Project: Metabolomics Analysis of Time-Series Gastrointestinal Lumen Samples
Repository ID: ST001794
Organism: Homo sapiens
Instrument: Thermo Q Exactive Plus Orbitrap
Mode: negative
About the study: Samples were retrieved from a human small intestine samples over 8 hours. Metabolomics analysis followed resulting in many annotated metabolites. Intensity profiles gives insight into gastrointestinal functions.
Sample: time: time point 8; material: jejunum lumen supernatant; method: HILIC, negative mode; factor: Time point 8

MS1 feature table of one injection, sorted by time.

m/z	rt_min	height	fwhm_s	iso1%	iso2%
75.007	8.96	1.5e5	8	-	-
517.187	8.96	1.4e5	5	25	-
112.984	8.96	4.8e5	15	-	-
133.013	8.96	2.9e5	4	-	-
337.077	8.96	2.5e5	3	15	-
132.866	8.96	2.3e5	5	-	-
290.135	8.96	2.0e5	3	9	-
61.987	8.96	1.1e5	11	-	-
173.008	8.99	3.7e5	5	9	-
389.129	8.99	2.5e5	3	18	-
556.163	8.99	2.1e5	3	20	-
379.100	8.99	2.0e5	3	14	30
274.104	8.99	1.3e5	3	-	-
343.123	8.99	7.0e5	3	14	3
111.007	8.99	5.8e5	4	6	-
133.013	8.99	3.3e5	7	7	-
100.932	8.99	2.1e5	6	-	-
101.023	9.00	3.0e5	4	-	-
544.198	9.00	2.5e5	3	24	-
75.007	9.00	1.4e5	4	-	-
390.869	9.00	1.0e5	48	34	-
105.018	9.01	4.9e5	2	-	-
246.109	9.01	1.2e5	3	11	-
318.130	9.02	2.0e5	4	14	-
553.273	9.02	1.6e5	3	38	-
401.166	9.02	1.2e5	5	14	-
475.215	9.02	1.1e5	2	20	-
276.119	9.02	9.7e4	3	-	-
132.866	9.03	2.0e5	1	-	-
105.018	9.03	5.2e5	2	-	-
89.023	9.04	4.9e5	7	5	-
101.023	9.06	4.2e5	1	4	-
455.101	9.06	4.1e5	8	21	2
447.134	9.06	3.3e5	7	17	-
508.203	9.06	3.1e5	3	28	-
371.118	9.06	3.0e5	3	12	-
345.140	9.06	2.2e5	3	18	-
491.160	9.06	2.1e5	7	21	-
132.866	9.06	2.1e5	7	-	-
111.007	9.06	2.1e5	3	-	-
404.103	9.06	2.0e5	7	12	-
325.113	9.06	1.8e5	3	13	-
221.065	9.06	1.5e5	7	9	-
263.076	9.06	1.5e5	18	13	-
404.177	9.06	1.3e5	2	22	-
119.033	9.06	1.3e5	8	-	-
370.172	9.06	1.2e5	2	-	-
131.033	9.06	1.2e5	25	-	-
637.182	9.06	1.1e5	7	22	-
521.171	9.06	4.4e5	6	18	3
329.108	9.06	3.3e5	9	13	-
683.224	9.06	3.0e5	3	25	8
143.033	9.06	1.5e5	7	-	-
75.007	9.06	1.5e5	4	-	-
87.007	9.06	1.2e5	15	-	-
73.028	9.06	1.1e5	3	-	-
97.028	9.06	1.0e5	3	-	-
96.778	9.06	9.8e4	4	-	-
101.023	9.07	4.1e5	4	4	-
71.012	9.07	8.9e4	3	-	-
105.018	9.08	5.6e5	6	-	-
205.034	9.08	1.0e5	54	-	-
517.187	9.09	3.8e5	3	19	-
332.145	9.10	2.0e5	3	14	-
496.204	9.10	1.5e5	2	25	-
273.120	9.12	3.2e5	3	10	-
111.007	9.12	1.8e5	5	-	-
584.340	9.12	1.1e5	3	28	-
290.135	9.12	9.4e4	2	7	-
365.084	9.12	1.0e5	9	-	-
131.045	9.13	5.0e5	2	4	-
473.199	9.14	3.7e5	3	21	-
232.093	9.14	2.4e5	3	11	-
419.177	9.14	1.1e5	3	20	-
135.028	9.15	1.8e5	5	-	-
221.059	9.15	1.0e5	3	-	-
519.203	9.15	2.0e5	3	18	6
145.060	9.16	1.2e5	3	-	-
259.012	9.16	1.4e5	2	-	-
246.109	9.17	3.7e5	3	10	-
216.098	9.17	3.6e5	3	9	-
276.119	9.17	1.6e5	3	13	-
135.028	9.17	2.7e5	3	-	-
611.203	9.17	2.1e5	3	27	8
132.866	9.17	2.0e5	16	-	-
75.007	9.17	1.5e5	8	-	-
335.059	9.18	1.6e5	3	16	-
482.235	9.19	3.6e5	3	23	-
258.181	9.19	1.7e5	3	13	-
523.187	9.19	2.1e5	4	-	-
112.984	9.21	4.7e5	3	3	-
331.125	9.21	2.9e5	3	14	-
89.023	9.22	3.7e5	5	-	-
135.028	9.23	4.2e5	3	-	-
304.114	9.23	2.3e5	4	11	-
133.049	9.24	1.3e5	12	-	-
112.984	9.26	4.4e5	5	-	-
89.023	9.27	3.7e5	8	-	-
185.055	9.27	3.3e5	5	8	3
161.055	9.27	2.2e5	3	-	-
533.271	9.27	9.0e4	3	30	-
276.119	9.27	1.2e5	3	12	-
345.140	9.28	1.9e5	2	14	-
246.109	9.29	2.9e5	3	10	-
303.130	9.29	4.0e5	3	10	-
131.045	9.29	2.1e5	3	-	-
298.085	9.29	1.9e5	18	-	-
244.166	9.30	1.6e5	3	12	-
273.120	9.31	9.2e4	3	-	-
202.082	9.32	5.8e5	3	8	-
274.104	9.32	3.9e5	3	9	-
539.137	9.33	3.5e5	3	21	33
236.022	9.33	3.4e5	5	10	5
503.160	9.33	1.7e5	4	19	-
100.932	9.33	1.3e5	6	-	-
639.219	9.33	1.2e5	3	25	13
75.007	9.34	1.5e5	1	-	-
188.066	9.34	2.2e5	3	9	-
134.041	9.35	1.4e5	2	-	-
189.050	9.35	3.7e5	3	6	-
289.115	9.35	1.5e5	3	14	-
131.033	9.35	1.1e5	23	-	-
87.007	9.35	1.1e5	4	-	-
132.029	9.36	3.8e5	2	-	-
363.151	9.36	1.4e5	3	17	-
290.099	9.36	1.4e5	4	10	47
112.984	9.37	3.9e5	3	-	-
446.188	9.38	5.5e5	3	18	3
132.029	9.38	4.4e5	2	5	-
89.023	9.38	4.1e5	2	-	-
503.209	9.38	3.3e5	2	20	-
134.041	9.38	2.3e5	12	7	8
133.013	9.39	4.1e5	17	-	-
112.984	9.39	3.8e5	2	-	-
91.058	9.39	2.3e5	13	3	-
551.201	9.40	1.1e5	3	21	-
415.145	9.40	1.7e5	3	18	-
451.121	9.40	1.2e5	3	17	28
161.055	9.41	4.3e5	3	6	-
332.109	9.41	1.6e5	6	19	-
132.029	9.42	4.3e5	5	-	-
202.082	9.42	3.4e5	2	8	-
262.104	9.42	1.3e5	5	13	-
100.932	9.42	1.2e5	24	-	-
111.007	9.42	9.2e4	14	-	-
133.013	9.43	4.5e5	2	-	-
334.125	9.43	8.9e4	2	-	-
303.130	9.44	4.6e5	3	11	-
89.023	9.44	3.9e5	4	-	-
503.160	9.44	2.0e5	3	22	-
639.218	9.44	9.3e4	3	25	-
273.120	9.45	5.0e5	3	11	-
75.007	9.45	1.8e5	7	-	-
601.138	9.45	1.1e5	4	-	-
261.072	9.45	4.3e5	3	11	-
78.957	9.45	3.3e5	3	-	-
177.039	9.45	2.3e5	44	8	-
304.114	9.45	1.6e5	4	12	-
225.098	9.47	1.1e5	3	14	-
219.061	9.48	6.3e5	3	9	-
293.044	9.48	1.2e5	3	-	-
319.125	9.48	1.1e5	4	13	-
274.104	9.49	4.5e5	3	11	-
78.957	9.49	3.8e5	4	-	-
133.013	9.49	5.3e5	4	-	-
132.029	9.50	3.7e5	2	-	-
371.118	9.50	2.6e5	10	-	-
163.023	9.50	1.6e5	46	4	17
87.007	9.50	1.2e5	10	-	-
308.098	9.50	9.6e4	9	-	-
192.022	9.50	9.3e4	18	-	-
112.984	9.50	3.5e5	3	-	-
289.032	9.50	1.2e5	6	-	-
317.109	9.50	1.1e5	2	-	-
377.130	9.50	9.2e4	2	9	-
246.072	9.51	2.0e5	3	10	-
232.093	9.52	6.3e5	3	9	-
289.115	9.52	1.7e5	3	11	-
194.037	9.52	1.5e5	23	23	-
215.066	9.53	1.2e5	3	-	-
112.984	9.53	3.3e5	2	-	-
78.957	9.53	3.3e5	6	-	-
335.074	9.54	2.0e5	2	11	-
385.098	9.54	9.7e4	8	-	-
439.131	9.54	9.5e4	3	19	14
259.104	9.55	3.4e5	2	10	-
327.092	9.55	1.9e5	9	12	-
420.173	9.55	1.4e5	3	21	-
133.013	9.56	5.6e5	5	-	-
290.099	9.56	2.0e5	5	12	-
545.150	9.56	1.1e5	4	28	-
331.983	9.56	1.8e5	10	22	-
601.137	9.56	1.8e5	3	25	-
292.114	9.56	1.4e5	3	14	-
357.103	9.56	1.2e5	8	14	-
404.177	9.57	1.9e5	3	21	-
639.220	9.57	1.1e5	2	31	-
503.160	9.58	4.4e5	2	21	5
539.137	9.58	3.2e5	2	21	31
89.023	9.58	3.2e5	2	-	-
695.224	9.58	3.2e5	2	32	-
261.072	9.58	2.5e5	5	10	-
669.209	9.58	1.1e5	2	-	-
243.061	9.58	1.0e5	5	-	-
402.235	9.58	1.0e5	3	19	-
677.272	9.58	1.5e5	2	33	-
411.199	9.58	1.1e5	3	19	-
658.230	9.58	9.8e4	2	28	-
89.023	9.60	4.2e5	6	-	-
179.141	9.60	1.9e5	3	-	-
156.076	9.60	1.9e5	3	12	-
138.125	9.60	1.0e5	3	-	-
255.109	9.60	3.3e5	3	15	-
260.088	9.60	2.8e5	3	9	-
347.215	9.60	2.7e5	3	15	8
174.100	9.60	2.4e5	3	7	20
171.040	9.60	1.9e5	4	-	-
241.091	9.60	1.8e5	7	-	-
521.326	9.60	1.5e5	3	28	-
316.125	9.60	1.4e5	3	-	-
160.095	9.60	1.1e5	4	-	-
133.013	9.64	3.8e5	2	-	-
245.088	9.66	4.8e5	2	11	-
211.083	9.66	3.1e5	3	18	56
75.007	9.66	2.1e5	36	-	-
195.050	9.67	6.0e5	13	6	-
149.044	9.67	5.3e5	4	5	-
153.147	9.67	4.3e5	3	7	-
248.088	9.67	3.8e5	3	10	-
409.121	9.67	3.3e5	2	16	-
223.045	9.67	2.3e5	41	10	-
332.031	9.67	2.2e5	2	-	-
105.018	9.67	2.2e5	9	-	-
235.045	9.67	2.0e5	5	9	-
346.124	9.67	2.0e5	4	-	-
158.086	9.67	1.5e5	3	-	-
133.049	9.67	1.4e5	8	-	-
147.028	9.67	1.1e5	13	-	-
351.156	9.67	9.1e4	8	-	-
133.013	9.67	4.5e5	4	-	-
319.125	9.67	3.4e5	2	14	-
112.984	9.67	3.2e5	2	-	-
146.100	9.67	2.9e5	3	-	-
209.066	9.67	2.6e5	25	9	-
78.957	9.67	1.9e5	4	-	-
237.061	9.67	1.8e5	40	-	-
87.007	9.67	1.4e5	25	-	-
318.093	9.67	1.1e5	4	-	-
376.146	9.68	1.8e5	3	-	-
334.125	9.68	1.0e5	3	-	-
406.157	9.69	2.0e5	3	25	-
393.162	9.69	1.0e5	3	-	-
347.120	9.69	1.8e5	3	14	-
89.023	9.70	4.0e5	2	-	-
320.109	9.70	3.4e5	3	14	-
217.034	9.70	2.3e5	2	8	-
293.051	9.70	2.0e5	2	10	-
247.056	9.71	1.7e5	5	-	-
133.094	9.71	1.6e5	2	-	-
283.104	9.72	1.2e5	3	14	-
258.038	9.72	2.4e5	2	-	-
89.023	9.73	3.2e5	3	-	-
404.141	9.73	1.3e5	3	16	-
499.129	9.74	1.1e5	2	17	-
421.157	9.74	9.1e4	2	-	-
219.061	9.74	2.8e5	3	7	-
201.050	9.74	2.8e5	4	9	-
260.088	9.75	1.7e5	5	15	-
319.125	9.75	1.2e5	3	15	-
191.004	9.75	1.1e5	2	-	-
133.013	9.75	6.0e5	3	-	-
78.957	9.76	1.3e5	1	-	-
278.098	9.76	9.6e4	2	-	-
356.157	9.76	9.5e4	3	16	-
329.182	9.77	1.3e5	3	17	-
133.013	9.78	6.4e5	1	5	-
154.061	9.78	4.6e5	1	-	-
327.092	9.78	2.6e5	24	13	-
371.118	9.78	2.2e5	11	14	-
216.134	9.78	1.4e5	2	-	-
78.957	9.78	1.3e5	2	-	-
96.968	9.78	3.2e5	5	-	-
333.104	9.78	1.2e5	2	6	-
241.093	9.79	1.9e5	3	7	-
191.104	9.79	1.3e5	6	-	-
347.120	9.80	9.9e4	3	-	-
274.151	9.80	8.9e4	3	-	-
133.013	9.80	5.5e5	4	-	-
284.124	9.81	1.0e5	2	-	-
341.108	9.82	4.4e5	2	12	-
112.984	9.82	4.0e5	7	-	-
246.145	9.82	3.8e5	4	11	-
211.083	9.83	2.5e5	3	15	-
377.084	9.83	1.7e5	2	9	32
146.922	9.83	2.2e5	2	-	-
191.047	9.84	1.3e5	3	-	-
135.047	9.85	6.5e5	1	-	-
112.984	9.85	3.7e5	3	2	-
192.927	9.85	1.7e5	6	-	-
102.932	9.85	1.3e5	3	-	-
282.120	9.85	1.1e5	3	8	-
148.917	9.85	9.3e4	6	-	-
246.072	9.86	1.8e5	3	11	-
362.131	9.86	1.3e5	2	18	-
228.062	9.86	1.8e5	3	8	-
102.932	9.86	1.1e5	3	-	-
191.101	9.86	1.1e5	2	-	-
135.047	9.87	6.2e5	1	-	-
133.013	9.87	4.9e5	1	-	-
399.045	9.87	1.5e5	2	9	-
191.045	9.87	1.5e5	12	-	-
96.968	9.89	2.3e5	1	-	-
241.093	9.89	2.0e5	3	8	-
202.118	9.89	1.8e5	3	-	-
268.104	9.89	1.1e5	3	8	15
191.004	9.90	1.2e5	5	-	-
78.957	9.90	8.9e4	1	-	-
401.045	9.92	1.3e5	2	-	-
135.047	9.92	5.4e5	2	-	-
331.983	9.92	3.1e5	19	15	-
191.007	9.92	1.8e5	27	-	-
274.140	9.92	1.7e5	3	-	-
545.150	9.92	1.3e5	25	34	-
78.957	9.92	1.1e5	4	-	-
288.130	9.94	2.9e5	3	9	-
260.124	9.94	1.8e5	6	10	-
96.968	9.95	2.4e5	5	-	-
357.103	9.96	3.9e5	3	14	2
232.129	9.96	2.5e5	3	11	-
112.984	9.97	4.0e5	3	-	-
191.104	9.97	1.5e5	4	-	-
135.047	9.97	4.6e5	2	-	-
405.100	9.97	2.9e5	7	16	3
259.043	9.97	2.5e5	19	-	-
191.046	9.99	1.5e5	9	-	-
78.957	9.99	9.6e4	2	-	-
259.140	10.00	1.4e5	4	12	-
191.105	10.01	1.1e5	2	-	-
112.984	10.01	3.8e5	6	4	-
243.041	10.02	3.0e5	3	-	-
191.004	10.02	1.2e5	2	-	-
191.102	10.03	1.2e5	2	-	-
239.016	10.03	3.9e5	3	6	10
289.032	10.05	1.0e5	14	-	-
191.105	10.05	9.1e4	6	-	-
465.018	10.06	6.1e5	2	14	-
216.908	10.06	5.3e5	2	-	-
196.922	10.06	2.4e5	2	-	-
207.013	10.06	1.7e5	3	9	-
97.958	10.06	1.1e5	2	-	-
237.887	10.06	1.1e5	2	-	-
311.005	10.06	1.0e5	4	8	-
391.104	10.06	9.9e4	3	16	-
304.981	10.06	2.6e5	2	-	-
451.054	10.06	2.3e5	2	23	60
355.087	10.07	2.3e5	2	14	-
405.117	10.07	1.4e5	3	13	-
111.007	10.07	1.3e5	4	5	-
209.029	10.07	1.3e5	4	-	-
115.002	10.08	1.1e5	12	-	-
135.048	10.08	3.1e5	4	-	-
130.982	10.09	1.4e5	2	-	-
701.190	10.11	2.7e5	2	26	37
665.214	10.11	2.7e5	2	29	9
711.219	10.11	1.7e5	2	32	10
130.982	10.12	6.7e5	3	2	14
114.987	10.12	4.6e5	3	3	15
116.927	10.12	1.2e5	3	-	-
373.010	10.12	1.4e5	4	32	20
386.938	10.12	1.0e5	3	-	-
96.959	10.13	4.2e5	3	-	-
305.036	10.15	1.8e5	10	-	-
96.968	10.16	1.5e5	1	-	-
226.965	10.16	1.2e5	11	14	13
75.007	10.16	1.3e5	6	-	-
135.028	10.18	4.3e5	3	-	-
132.866	10.18	1.9e5	2	-	-
96.959	10.18	3.1e5	1	-	-
116.927	10.18	1.1e5	3	-	-
130.982	10.19	2.3e5	1	-	-
96.968	10.21	1.6e5	6	-	-
135.028	10.21	4.9e5	2	-	-
112.984	10.21	3.8e5	6	-	-
132.866	10.21	2.0e5	3	-	-
133.013	10.22	3.1e5	4	-	-
191.005	10.22	9.2e4	2	6	-
135.028	10.23	4.8e5	2	-	-
549.166	10.23	1.1e5	2	22	-
133.013	10.24	3.2e5	2	-	-
75.007	10.24	1.2e5	2	-	-
132.866	10.25	1.9e5	1	-	-
191.047	10.25	9.8e4	11	-	-
96.959	10.25	2.0e5	2	-	-
112.984	10.26	3.8e5	2	-	-
96.959	10.27	2.1e5	3	-	-
133.013	10.28	4.2e5	2	-	-
146.937	10.28	1.9e5	23	-	-
191.006	10.28	9.0e4	4	-	-
89.023	10.28	2.9e5	2	-	-
135.028	10.30	5.0e5	3	-	-
